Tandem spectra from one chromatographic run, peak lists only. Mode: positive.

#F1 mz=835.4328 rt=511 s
685.4389 Th, 100.0 / 686.4434 Th, 50.2 / 687.4492 Th, 13.4 / 833.5715 Th, 4.9 / 833.8199 Th, 4.5

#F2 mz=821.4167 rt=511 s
158.1317 Th, 19.9 / 685.4399 Th, 100.0 / 686.4414 Th, 46.3 / 687.1375 Th, 5.3 / 687.4508 Th, 10.8 / 780.5251 Th, 4.0
818.2230 Th, 10.5 / 818.5563 Th, 13.8 / 818.8928 Th, 11.6 / 819.0565 Th, 8.9 / 819.2284 Th, 6.4 / 819.3083 Th, 12.7
819.5597 Th, 14.8 / 819.8108 Th, 9.5

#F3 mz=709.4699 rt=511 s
551.3286 Th, 5.3 / 607.3914 Th, 6.1 / 663.4530 Th, 5.1 / 686.8037 Th, 22.1 / 687.1375 Th, 27.2 / 687.4741 Th, 18.6
687.8070 Th, 8.6 / 705.8145 Th, 8.1 / 706.1501 Th, 86.8 / 706.4849 Th, 100.0 / 706.8199 Th, 64.6 / 707.1547 Th, 30.2
707.2191 Th, 4.3 / 707.4832 Th, 14.5 / 707.8225 Th, 4.0

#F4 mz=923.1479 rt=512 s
685.4370 Th, 4.8 / 852.2412 Th, 3.2 / 866.9266 Th, 2.4 / 867.2552 Th, 2.2 / 867.5875 Th, 2.5 / 871.9238 Th, 3.5
880.3677 Th, 2.3 / 900.9434 Th, 9.2 / 901.2773 Th, 9.7 / 901.6128 Th, 9.5 / 901.9470 Th, 6.3 / 902.6230 Th, 2.3
920.2934 Th, 13.6 / 920.6292 Th, 20.3 / 920.9639 Th, 17.4 / 921.2962 Th, 8.5 / 921.6270 Th, 6.3 / 923.1489 Th, 100.0

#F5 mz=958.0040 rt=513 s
554.3679 Th, 5.3 / 612.4113 Th, 6.3 / 900.9489 Th, 7.2 / 901.2819 Th, 9.5 / 901.6190 Th, 10.3 / 901.9512 Th, 5.7
922.6451 Th, 20.7 / 923.1478 Th, 27.1 / 923.6497 Th, 12.2 / 934.9742 Th, 7.0 / 935.3027 Th, 13.7 / 935.6357 Th, 11.4
935.9711 Th, 8.3 / 954.3132 Th, 5.6 / 954.6523 Th, 10.6 / 954.9874 Th, 9.0 / 955.3229 Th, 8.4 / 958.0029 Th, 100.0

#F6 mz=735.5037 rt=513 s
686.8047 Th, 48.5 / 687.1395 Th, 49.0 / 687.4708 Th, 28.4 / 687.8080 Th, 13.9 / 706.1508 Th, 41.8 / 706.4851 Th, 63.2
706.8232 Th, 25.9 / 707.1542 Th, 12.8 / 718.4774 Th, 8.2 / 723.9976 Th, 29.0 / 724.2502 Th, 39.8 / 724.4979 Th, 19.4
732.4910 Th, 34.4 / 732.7408 Th, 32.1 / 732.9915 Th, 35.3 / 733.2373 Th, 17.1 / 733.4871 Th, 17.7 / 735.5040 Th, 100.0

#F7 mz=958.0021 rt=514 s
438.2816 Th, 4.0 / 900.9484 Th, 6.4 / 901.2778 Th, 7.4 / 901.6092 Th, 7.5 / 912.8804 Th, 4.7 / 922.6425 Th, 16.1
923.1528 Th, 13.5 / 923.6495 Th, 7.3 / 934.9730 Th, 5.6 / 935.3000 Th, 13.9 / 935.6398 Th, 8.2 / 935.9717 Th, 4.1
938.6566 Th, 5.2 / 954.3262 Th, 4.8 / 954.6482 Th, 13.7 / 954.9769 Th, 8.4 / 955.3145 Th, 10.3 / 958.0018 Th, 100.0

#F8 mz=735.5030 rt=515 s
686.8005 Th, 30.6 / 687.1337 Th, 38.1 / 687.4747 Th, 19.2 / 687.8069 Th, 10.7 / 706.1471 Th, 52.1 / 706.4824 Th, 65.9
706.8165 Th, 37.6 / 707.1525 Th, 11.4 / 707.4803 Th, 6.3 / 723.9992 Th, 26.8 / 724.2529 Th, 24.7 / 724.4938 Th, 14.4
732.4815 Th, 19.0 / 732.7371 Th, 27.1 / 732.9903 Th, 21.1 / 733.2397 Th, 18.6 / 733.4910 Th, 14.2 / 735.5016 Th, 100.0

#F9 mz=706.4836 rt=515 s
117.0646 Th, 0.8 / 157.0815 Th, 0.9 / 380.2372 Th, 0.7 / 389.2414 Th, 0.7 / 438.2845 Th, 0.7 / 467.3036 Th, 0.9
525.3475 Th, 0.9 / 551.3218 Th, 1.5 / 559.5148 Th, 0.9 / 607.3811 Th, 0.9 / 663.4527 Th, 1.5 / 686.8000 Th, 8.3
687.1359 Th, 8.4 / 687.4695 Th, 4.0 / 687.8024 Th, 2.8 / 688.1430 Th, 1.5 / 703.4282 Th, 1.9 / 706.4836 Th, 100.0

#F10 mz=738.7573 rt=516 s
686.8035 Th, 11.0 / 687.1365 Th, 9.2 / 687.4673 Th, 6.7 / 723.9953 Th, 40.6 / 724.2471 Th, 54.1 / 724.4955 Th, 44.6
724.7469 Th, 27.7 / 724.9980 Th, 10.9 / 734.9998 Th, 5.8 / 735.2524 Th, 30.6 / 735.5024 Th, 48.0 / 735.7545 Th, 24.6
735.8342 Th, 20.8 / 736.0045 Th, 12.9 / 736.1692 Th, 10.7 / 736.2565 Th, 6.8 / 736.4979 Th, 9.3 / 738.7569 Th, 100.0

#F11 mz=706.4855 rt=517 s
117.0643 Th, 0.9 / 175.1133 Th, 0.9 / 186.1036 Th, 0.6 / 380.2410 Th, 0.6 / 409.2638 Th, 0.7 / 438.2841 Th, 0.8
496.3248 Th, 0.6 / 551.3216 Th, 0.6 / 559.5156 Th, 1.1 / 607.3851 Th, 0.8 / 663.4532 Th, 0.7 / 686.8026 Th, 6.6
687.1375 Th, 5.0 / 687.4736 Th, 2.8 / 687.8063 Th, 1.4 / 703.4373 Th, 1.3 / 704.4259 Th, 1.1 / 706.4850 Th, 100.0

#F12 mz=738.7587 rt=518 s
687.1395 Th, 7.3 / 723.9966 Th, 35.4 / 724.2474 Th, 59.9 / 724.4987 Th, 47.1 / 724.7502 Th, 22.6 / 725.0017 Th, 14.2
725.2526 Th, 5.7 / 735.0034 Th, 5.4 / 735.1693 Th, 5.5 / 735.2542 Th, 31.5 / 735.5013 Th, 48.2 / 735.7594 Th, 18.4
735.8328 Th, 13.2 / 736.0013 Th, 9.5 / 736.1674 Th, 7.4 / 736.2578 Th, 7.8 / 736.5005 Th, 7.8 / 738.7579 Th, 100.0

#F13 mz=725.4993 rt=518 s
685.4371 Th, 100.0 / 686.4417 Th, 44.0 / 687.4439 Th, 10.2 / 706.1510 Th, 20.8 / 706.4843 Th, 18.6 / 706.8188 Th, 14.0
707.1508 Th, 6.9 / 723.9969 Th, 72.1 / 725.4970 Th, 33.7

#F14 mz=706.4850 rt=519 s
117.0648 Th, 0.8 / 175.1132 Th, 0.5 / 380.2369 Th, 0.6 / 409.2596 Th, 0.7 / 438.2841 Th, 0.6 / 447.2921 Th, 0.6
467.3059 Th, 0.7 / 496.3242 Th, 0.9 / 551.3294 Th, 0.5 / 559.5159 Th, 1.3 / 607.3866 Th, 1.0 / 663.4585 Th, 1.0
686.8024 Th, 2.5 / 687.1393 Th, 2.2 / 687.4696 Th, 1.4 / 704.4331 Th, 0.7 / 706.4840 Th, 100.0

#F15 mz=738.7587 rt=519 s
686.8099 Th, 4.3 / 687.1369 Th, 7.1 / 723.9979 Th, 36.7 / 724.2485 Th, 55.0 / 724.4977 Th, 56.2 / 724.7479 Th, 27.5
724.9988 Th, 11.2 / 735.0020 Th, 8.1 / 735.1646 Th, 5.4 / 735.2552 Th, 27.1 / 735.5043 Th, 47.7 / 735.7538 Th, 17.4
735.8365 Th, 10.5 / 736.0053 Th, 9.7 / 736.1764 Th, 8.0 / 736.2544 Th, 4.2 / 736.4977 Th, 6.6 / 738.7580 Th, 100.0

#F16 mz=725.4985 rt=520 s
685.4379 Th, 100.0 / 686.4420 Th, 43.6 / 687.4440 Th, 10.8 / 706.1506 Th, 26.5 / 706.4857 Th, 23.0 / 706.8199 Th, 17.4
707.1531 Th, 6.9 / 723.9980 Th, 72.7 / 725.4981 Th, 43.0

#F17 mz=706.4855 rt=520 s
117.0645 Th, 0.7 / 175.1111 Th, 0.5 / 389.2468 Th, 0.7 / 409.2611 Th, 0.6 / 438.2798 Th, 0.7 / 447.2869 Th, 0.9
467.3031 Th, 0.6 / 496.3241 Th, 0.6 / 551.3300 Th, 0.5 / 559.5177 Th, 1.3 / 607.3988 Th, 0.8 / 663.4526 Th, 0.6
686.8048 Th, 1.5 / 687.1365 Th, 1.2 / 687.4689 Th, 0.5 / 703.4291 Th, 1.6 / 704.4382 Th, 0.8 / 706.4846 Th, 100.0

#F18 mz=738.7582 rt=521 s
706.4804 Th, 4.5 / 723.9958 Th, 35.0 / 724.2493 Th, 61.0 / 724.4972 Th, 57.1 / 724.7494 Th, 36.1 / 725.0004 Th, 15.0
725.2516 Th, 5.2 / 735.0043 Th, 12.1 / 735.1613 Th, 4.5 / 735.2538 Th, 29.7 / 735.5045 Th, 42.9 / 735.7513 Th, 23.1
735.8376 Th, 7.8 / 736.0039 Th, 13.5 / 736.1710 Th, 8.5 / 736.2453 Th, 7.3 / 736.4946 Th, 10.4 / 738.7582 Th, 100.0

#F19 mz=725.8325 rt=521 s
685.4382 Th, 74.4 / 686.4420 Th, 39.0 / 687.4441 Th, 10.0 / 706.1506 Th, 26.7 / 706.4853 Th, 27.0 / 706.8195 Th, 14.4
707.1517 Th, 6.0 / 723.9976 Th, 63.9 / 724.2482 Th, 100.0 / 725.8330 Th, 50.1

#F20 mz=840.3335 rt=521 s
686.4426 Th, 15.4 / 687.4443 Th, 12.6 / 706.4849 Th, 8.9 / 725.4924 Th, 5.4 / 786.5480 Th, 6.6 / 797.5479 Th, 6.4
800.8035 Th, 9.4 / 808.5507 Th, 5.7 / 819.3051 Th, 8.0 / 819.5629 Th, 5.6 / 819.8049 Th, 9.1 / 820.0690 Th, 5.3
822.9052 Th, 6.0 / 837.5705 Th, 43.1 / 837.9041 Th, 60.3 / 838.2404 Th, 39.8 / 838.5718 Th, 25.4 / 840.3342 Th, 100.0

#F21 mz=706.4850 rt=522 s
157.0804 Th, 0.5 / 380.2381 Th, 0.5 / 389.2436 Th, 0.6 / 438.2832 Th, 0.8 / 447.2847 Th, 0.6 / 467.3086 Th, 0.7
496.3207 Th, 0.6 / 505.3258 Th, 0.5 / 551.3264 Th, 0.6 / 559.5154 Th, 0.5 / 583.3894 Th, 0.6 / 607.3870 Th, 0.8
663.4535 Th, 0.5 / 686.8019 Th, 0.9 / 687.1342 Th, 1.0 / 703.4312 Th, 1.4 / 704.4284 Th, 0.8 / 706.4841 Th, 100.0

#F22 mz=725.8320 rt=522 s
685.4379 Th, 84.9 / 686.4403 Th, 37.3 / 687.4443 Th, 10.6 / 706.1489 Th, 28.8 / 706.4836 Th, 24.5 / 706.8184 Th, 17.7
707.1516 Th, 7.5 / 723.9960 Th, 67.7 / 724.2471 Th, 100.0 / 725.8318 Th, 52.9

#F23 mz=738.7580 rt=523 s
721.4871 Th, 4.4 / 723.9965 Th, 34.8 / 724.2462 Th, 46.4 / 724.4976 Th, 43.1 / 724.7484 Th, 32.2 / 724.9940 Th, 7.3
725.2584 Th, 4.2 / 735.0078 Th, 5.7 / 735.1688 Th, 4.7 / 735.2513 Th, 25.3 / 735.5038 Th, 31.5 / 735.7550 Th, 15.5
735.8329 Th, 7.0 / 736.0067 Th, 10.1 / 736.1666 Th, 4.2 / 736.2456 Th, 5.8 / 736.4968 Th, 10.1 / 738.7581 Th, 100.0

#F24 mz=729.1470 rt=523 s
685.4374 Th, 100.0 / 686.4407 Th, 51.5 / 687.4441 Th, 10.7 / 706.1491 Th, 36.3 / 706.4841 Th, 40.0 / 706.8179 Th, 26.8
707.1533 Th, 13.0 / 707.4837 Th, 5.1 / 725.4958 Th, 35.0 / 725.8313 Th, 62.9 / 726.1652 Th, 47.9 / 726.5005 Th, 22.1
726.8359 Th, 8.5

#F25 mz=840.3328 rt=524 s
686.4446 Th, 10.1 / 687.4462 Th, 6.1 / 706.1513 Th, 8.2 / 706.4832 Th, 14.8 / 706.8199 Th, 6.6 / 728.5031 Th, 5.7
794.7816 Th, 6.8 / 797.0507 Th, 5.9 / 797.5490 Th, 7.9 / 819.5608 Th, 6.9 / 819.8033 Th, 8.2 / 820.0527 Th, 5.4
820.3023 Th, 12.9 / 837.5741 Th, 35.6 / 837.9059 Th, 38.3 / 838.2401 Th, 29.4 / 838.5754 Th, 19.1 / 840.3311 Th, 100.0

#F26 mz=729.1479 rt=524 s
685.4373 Th, 100.0 / 686.4412 Th, 55.1 / 687.4449 Th, 12.4 / 706.1497 Th, 39.6 / 706.4849 Th, 40.0 / 706.8202 Th, 23.3
707.1520 Th, 11.8 / 707.4843 Th, 5.4 / 725.4971 Th, 43.0 / 725.8313 Th, 76.0 / 726.1661 Th, 57.4 / 726.4999 Th, 30.2
726.8358 Th, 11.1

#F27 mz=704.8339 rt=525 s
117.0630 Th, 47.9 / 157.0794 Th, 39.6 / 175.1100 Th, 39.3 / 233.1587 Th, 45.0 / 371.2328 Th, 43.0 / 389.2380 Th, 51.3
409.2586 Th, 49.5 / 438.2819 Th, 57.3 / 447.2889 Th, 56.5 / 467.7990 Th, 57.3 / 496.3283 Th, 100.0 / 551.3268 Th, 65.6
554.3626 Th, 45.0 / 607.3831 Th, 51.8 / 663.4520 Th, 65.9 / 679.4503 Th, 72.4 / 699.9776 Th, 41.9 / 701.4686 Th, 50.8

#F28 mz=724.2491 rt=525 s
685.4387 Th, 99.7 / 686.4425 Th, 33.2 / 687.4449 Th, 7.9 / 706.1505 Th, 22.5 / 706.4850 Th, 20.4 / 706.8204 Th, 15.4
707.1525 Th, 4.2 / 720.8265 Th, 7.6 / 721.1622 Th, 7.8 / 721.4880 Th, 9.6 / 721.7357 Th, 7.1 / 721.9825 Th, 6.5
722.2324 Th, 6.2 / 724.2485 Th, 100.0

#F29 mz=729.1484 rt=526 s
685.4377 Th, 100.0 / 686.4422 Th, 52.9 / 687.4439 Th, 11.3 / 706.1490 Th, 32.6 / 706.4841 Th, 43.1 / 706.8189 Th, 22.5
707.1539 Th, 12.0 / 707.4891 Th, 4.3 / 725.4971 Th, 46.7 / 725.8328 Th, 93.7 / 726.1666 Th, 68.8 / 726.5004 Th, 35.6
726.8348 Th, 13.6

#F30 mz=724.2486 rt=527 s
685.4382 Th, 100.0 / 686.4420 Th, 35.9 / 687.4451 Th, 7.9 / 706.1497 Th, 22.0 / 706.4836 Th, 21.0 / 706.8188 Th, 10.3
707.1539 Th, 6.0 / 720.8254 Th, 5.4 / 721.1603 Th, 5.6 / 721.4876 Th, 8.5 / 721.7363 Th, 8.1 / 721.9820 Th, 7.4
722.2369 Th, 5.1 / 722.4813 Th, 4.4 / 724.2478 Th, 99.3

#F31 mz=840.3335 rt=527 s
686.4457 Th, 8.4 / 706.1531 Th, 6.0 / 706.4845 Th, 6.9 / 794.7752 Th, 7.8 / 795.0320 Th, 7.9 / 818.5549 Th, 7.1
819.3124 Th, 7.3 / 819.5558 Th, 12.1 / 819.8026 Th, 8.6 / 820.2961 Th, 6.5 / 820.5568 Th, 6.2 / 820.8004 Th, 6.6
823.2368 Th, 5.8 / 837.5714 Th, 23.8 / 837.9040 Th, 28.5 / 838.2455 Th, 20.6 / 838.5749 Th, 11.0 / 840.3337 Th, 100.0

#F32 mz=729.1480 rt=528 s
685.4379 Th, 94.3 / 686.4407 Th, 53.9 / 687.4448 Th, 11.3 / 706.1500 Th, 32.7 / 706.4836 Th, 34.1 / 706.8177 Th, 21.3
707.1505 Th, 10.4 / 707.4862 Th, 4.7 / 725.4965 Th, 53.2 / 725.8334 Th, 100.0 / 726.1679 Th, 77.1 / 726.5002 Th, 34.9
726.8356 Th, 13.7 / 727.1693 Th, 4.7

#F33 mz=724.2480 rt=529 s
685.4371 Th, 82.9 / 686.4403 Th, 32.3 / 687.4435 Th, 7.9 / 706.1490 Th, 15.4 / 706.4842 Th, 16.8 / 706.8166 Th, 7.8
707.1544 Th, 3.5 / 721.4866 Th, 5.9 / 721.7308 Th, 8.0 / 721.9814 Th, 7.3 / 722.2344 Th, 5.3 / 724.2473 Th, 100.0

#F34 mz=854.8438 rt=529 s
808.3030 Th, 9.9 / 840.0793 Th, 19.4 / 840.3311 Th, 32.8 / 840.5823 Th, 39.6 / 840.8366 Th, 22.9 / 841.0830 Th, 16.0
841.5812 Th, 8.2 / 851.3423 Th, 12.8 / 851.5851 Th, 14.9 / 851.8479 Th, 10.1 / 852.0821 Th, 11.7 / 852.2361 Th, 10.3
852.3295 Th, 19.0 / 852.5790 Th, 23.7 / 852.8302 Th, 11.9 / 852.9204 Th, 8.4 / 853.0871 Th, 9.2 / 854.8447 Th, 100.0

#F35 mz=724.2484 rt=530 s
685.4383 Th, 94.5 / 686.4424 Th, 36.3 / 687.4453 Th, 6.8 / 706.1534 Th, 11.8 / 706.4869 Th, 14.6 / 706.8203 Th, 7.8
721.4824 Th, 7.0 / 721.7318 Th, 10.7 / 721.9857 Th, 7.4 / 722.2307 Th, 4.2 / 724.2488 Th, 100.0

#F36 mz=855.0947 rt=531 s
706.4855 Th, 9.7 / 725.4918 Th, 10.3 / 840.0825 Th, 28.1 / 840.3323 Th, 33.5 / 840.5881 Th, 42.9 / 840.8392 Th, 31.9
841.0825 Th, 18.0 / 841.3365 Th, 9.5 / 851.3480 Th, 14.4 / 851.5862 Th, 17.1 / 851.8453 Th, 13.4 / 852.0903 Th, 14.4
852.2404 Th, 9.6 / 852.3292 Th, 20.9 / 852.5822 Th, 27.4 / 852.9160 Th, 11.0 / 853.5859 Th, 10.1 / 855.0970 Th, 100.0

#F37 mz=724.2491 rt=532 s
685.4391 Th, 82.6 / 686.4437 Th, 31.3 / 687.4453 Th, 6.0 / 706.1511 Th, 9.0 / 706.4885 Th, 8.3 / 706.8183 Th, 4.1
721.4854 Th, 5.2 / 721.7330 Th, 7.3 / 721.9866 Th, 5.6 / 722.2367 Th, 5.8 / 722.4849 Th, 3.4 / 724.2485 Th, 100.0

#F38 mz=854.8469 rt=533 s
808.8061 Th, 9.1 / 819.3177 Th, 11.4 / 840.0854 Th, 19.5 / 840.3307 Th, 32.9 / 840.5819 Th, 41.9 / 840.8433 Th, 29.8
841.0861 Th, 18.9 / 841.3282 Th, 12.9 / 851.3467 Th, 18.2 / 851.5923 Th, 20.7 / 851.8386 Th, 9.7 / 852.0809 Th, 11.5
852.3368 Th, 17.8 / 852.5861 Th, 22.8 / 852.8316 Th, 9.8 / 852.9119 Th, 10.6 / 853.0868 Th, 11.5 / 854.8466 Th, 100.0

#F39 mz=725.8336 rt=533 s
685.4385 Th, 51.9 / 686.4431 Th, 24.4 / 687.4446 Th, 5.9 / 706.1514 Th, 6.9 / 706.4874 Th, 6.3 / 706.8212 Th, 3.8
723.9975 Th, 57.5 / 724.2481 Th, 85.2 / 725.8329 Th, 100.0

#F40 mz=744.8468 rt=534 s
591.4908 Th, 3.3 / 723.9988 Th, 27.4 / 724.2487 Th, 70.2 / 724.4985 Th, 64.8 / 724.7494 Th, 45.0 / 724.8247 Th, 6.0
725.0013 Th, 19.8 / 725.1593 Th, 7.3 / 725.2475 Th, 9.1 / 725.4988 Th, 64.9 / 725.8320 Th, 57.3 / 726.1653 Th, 42.5
726.5001 Th, 20.1 / 726.8307 Th, 5.2 / 741.1759 Th, 6.5 / 741.5082 Th, 6.8 / 741.8464 Th, 3.5 / 744.8434 Th, 100.0

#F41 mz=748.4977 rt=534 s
685.4404 Th, 11.5 / 706.4826 Th, 5.9 / 724.2420 Th, 7.8 / 724.5024 Th, 13.4 / 724.7478 Th, 11.7 / 725.0036 Th, 4.9
725.1580 Th, 5.3 / 725.4982 Th, 74.6 / 725.8320 Th, 83.0 / 726.1681 Th, 52.9 / 726.5002 Th, 27.6 / 726.8323 Th, 12.0
744.8453 Th, 58.9 / 745.1818 Th, 100.0 / 745.5148 Th, 68.8 / 745.8471 Th, 37.6 / 746.1815 Th, 14.4 / 746.5146 Th, 9.4

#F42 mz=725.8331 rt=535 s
685.4384 Th, 44.8 / 686.4421 Th, 21.6 / 687.4444 Th, 4.9 / 706.1524 Th, 3.9 / 706.4844 Th, 3.9 / 723.9968 Th, 49.1
724.2477 Th, 82.1 / 725.8332 Th, 100.0

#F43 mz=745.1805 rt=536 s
723.9995 Th, 10.4 / 724.2488 Th, 19.7 / 724.4969 Th, 38.3 / 724.7487 Th, 29.3 / 725.0016 Th, 22.0 / 725.1626 Th, 5.3
725.2481 Th, 9.4 / 725.4969 Th, 71.9 / 725.7392 Th, 3.1 / 725.8328 Th, 66.9 / 726.1669 Th, 33.7 / 726.5039 Th, 18.4
726.8360 Th, 6.7 / 727.1717 Th, 3.3 / 745.1812 Th, 100.0

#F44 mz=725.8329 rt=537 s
685.4374 Th, 39.2 / 686.4417 Th, 17.9 / 687.4442 Th, 5.0 / 706.4859 Th, 3.2 / 723.9967 Th, 47.2 / 724.2475 Th, 72.2
725.8322 Th, 100.0

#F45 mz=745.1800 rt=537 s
723.9960 Th, 8.7 / 724.2466 Th, 23.6 / 724.4980 Th, 34.0 / 724.7487 Th, 27.6 / 724.8245 Th, 3.2 / 724.9996 Th, 15.5
725.2398 Th, 5.4 / 725.4982 Th, 66.8 / 725.8323 Th, 56.5 / 726.1677 Th, 29.5 / 726.5002 Th, 16.3 / 726.8391 Th, 6.3
745.1783 Th, 100.0

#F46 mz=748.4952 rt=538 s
685.4354 Th, 8.6 / 724.2428 Th, 8.2 / 724.4985 Th, 14.9 / 724.7466 Th, 10.1 / 724.9986 Th, 4.5 / 725.4968 Th, 73.7
725.8299 Th, 71.1 / 726.1649 Th, 48.9 / 726.5005 Th, 26.9 / 726.8320 Th, 9.0 / 735.5010 Th, 5.9 / 744.8446 Th, 64.8
745.1799 Th, 100.0 / 745.5134 Th, 81.8 / 745.8471 Th, 34.5 / 746.1801 Th, 15.4 / 746.5160 Th, 7.4

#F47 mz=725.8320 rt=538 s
685.4367 Th, 38.8 / 686.4415 Th, 18.4 / 687.4427 Th, 4.8 / 723.9964 Th, 45.8 / 724.2465 Th, 71.1 / 725.8311 Th, 100.0

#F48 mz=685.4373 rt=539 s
186.9749 Th, 0.5 / 615.5767 Th, 0.7 / 661.4474 Th, 1.5 / 661.7860 Th, 1.2 / 662.1212 Th, 0.8 / 685.4369 Th, 100.0

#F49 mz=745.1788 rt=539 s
723.9947 Th, 9.7 / 724.2462 Th, 20.8 / 724.4977 Th, 32.0 / 724.7468 Th, 25.0 / 724.9975 Th, 15.2 / 725.2518 Th, 9.5
725.4957 Th, 65.9 / 725.8304 Th, 67.8 / 726.1659 Th, 36.0 / 726.5042 Th, 25.0 / 726.8375 Th, 5.1 / 727.1620 Th, 3.3
745.1776 Th, 100.0

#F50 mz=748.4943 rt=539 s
685.4441 Th, 5.0 / 724.2427 Th, 6.7 / 724.4988 Th, 13.8 / 724.7469 Th, 7.0 / 724.9974 Th, 4.6 / 725.4965 Th, 66.7
725.8309 Th, 66.4 / 726.1657 Th, 38.8 / 726.5000 Th, 24.7 / 726.8351 Th, 7.7 / 744.5079 Th, 5.0 / 744.8450 Th, 67.0
745.1777 Th, 100.0 / 745.5132 Th, 73.2 / 745.8481 Th, 37.2 / 746.1812 Th, 15.8 / 746.5147 Th, 7.4

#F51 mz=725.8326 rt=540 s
685.4374 Th, 36.2 / 686.4413 Th, 16.4 / 687.4433 Th, 4.3 / 723.9960 Th, 45.4 / 724.2474 Th, 70.5 / 725.8325 Th, 100.0

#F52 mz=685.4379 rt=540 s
519.2648 Th, 0.5 / 661.4491 Th, 1.0 / 661.7854 Th, 2.2 / 662.1235 Th, 0.7 / 685.4376 Th, 100.0

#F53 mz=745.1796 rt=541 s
723.9973 Th, 11.8 / 724.2473 Th, 15.5 / 724.4987 Th, 30.0 / 724.7505 Th, 26.6 / 724.9990 Th, 14.9 / 725.2477 Th, 6.0
725.4965 Th, 56.0 / 725.8326 Th, 53.4 / 726.1671 Th, 28.7 / 726.5010 Th, 13.7 / 726.8389 Th, 6.2 / 741.5004 Th, 2.4
745.1793 Th, 100.0

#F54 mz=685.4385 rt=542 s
104.9643 Th, 0.9 / 519.2625 Th, 0.7 / 615.5835 Th, 0.5 / 661.4500 Th, 1.1 / 661.7839 Th, 1.5 / 662.1218 Th, 0.9
685.4384 Th, 100.0

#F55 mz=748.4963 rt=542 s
685.4368 Th, 4.2 / 724.2455 Th, 8.1 / 724.4977 Th, 7.7 / 724.7493 Th, 7.4 / 725.0024 Th, 4.2 / 725.4986 Th, 61.5
725.8326 Th, 58.2 / 726.1663 Th, 41.0 / 726.5019 Th, 19.9 / 726.8351 Th, 8.9 / 744.8452 Th, 64.5 / 745.1799 Th, 100.0
745.5128 Th, 74.8 / 745.8498 Th, 37.7 / 746.1823 Th, 13.9 / 746.5162 Th, 6.5

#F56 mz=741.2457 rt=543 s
723.9965 Th, 29.1 / 724.2476 Th, 43.7 / 724.4987 Th, 38.5 / 724.7490 Th, 25.6 / 724.9977 Th, 9.9 / 725.2480 Th, 6.4
725.5026 Th, 4.4 / 738.0033 Th, 5.9 / 738.2523 Th, 9.5 / 738.5067 Th, 67.4 / 738.7574 Th, 100.0 / 739.0090 Th, 87.7
739.2595 Th, 54.5 / 739.5101 Th, 28.2

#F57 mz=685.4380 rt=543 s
104.9650 Th, 0.6 / 172.9599 Th, 0.7 / 214.9493 Th, 0.6 / 519.2581 Th, 0.8 / 661.4545 Th, 1.3 / 661.7845 Th, 1.6
662.1171 Th, 0.6 / 685.4374 Th, 100.0

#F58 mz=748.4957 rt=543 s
685.4370 Th, 4.5 / 724.2503 Th, 7.2 / 724.4979 Th, 7.9 / 724.7488 Th, 8.7 / 725.4973 Th, 45.6 / 725.8309 Th, 52.9
726.1660 Th, 36.1 / 726.4996 Th, 20.2 / 726.8346 Th, 7.4 / 744.5016 Th, 4.1 / 744.8431 Th, 59.5 / 745.1783 Th, 100.0
745.5128 Th, 85.9 / 745.8493 Th, 33.7 / 746.1805 Th, 15.8 / 746.5132 Th, 7.8

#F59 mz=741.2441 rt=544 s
723.9970 Th, 34.0 / 724.2462 Th, 45.8 / 724.4962 Th, 44.7 / 724.7493 Th, 26.6 / 724.9986 Th, 15.2 / 725.2538 Th, 6.8
725.4955 Th, 6.4 / 738.0027 Th, 5.2 / 738.2537 Th, 8.1 / 738.5063 Th, 75.3 / 738.7576 Th, 100.0 / 739.0085 Th, 97.1
739.2588 Th, 61.3 / 739.5090 Th, 36.4

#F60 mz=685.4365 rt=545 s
172.9569 Th, 0.7 / 519.2552 Th, 0.7 / 615.5813 Th, 0.6 / 661.4524 Th, 1.7 / 661.7814 Th, 0.9 / 662.1266 Th, 1.2
685.4359 Th, 100.0

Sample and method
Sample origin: Paenibacillus
Instrument: impact HD
This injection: material: bacterial culture extract; medium: Nutrient Broth; time: 48 h; treatment: no additive
Project: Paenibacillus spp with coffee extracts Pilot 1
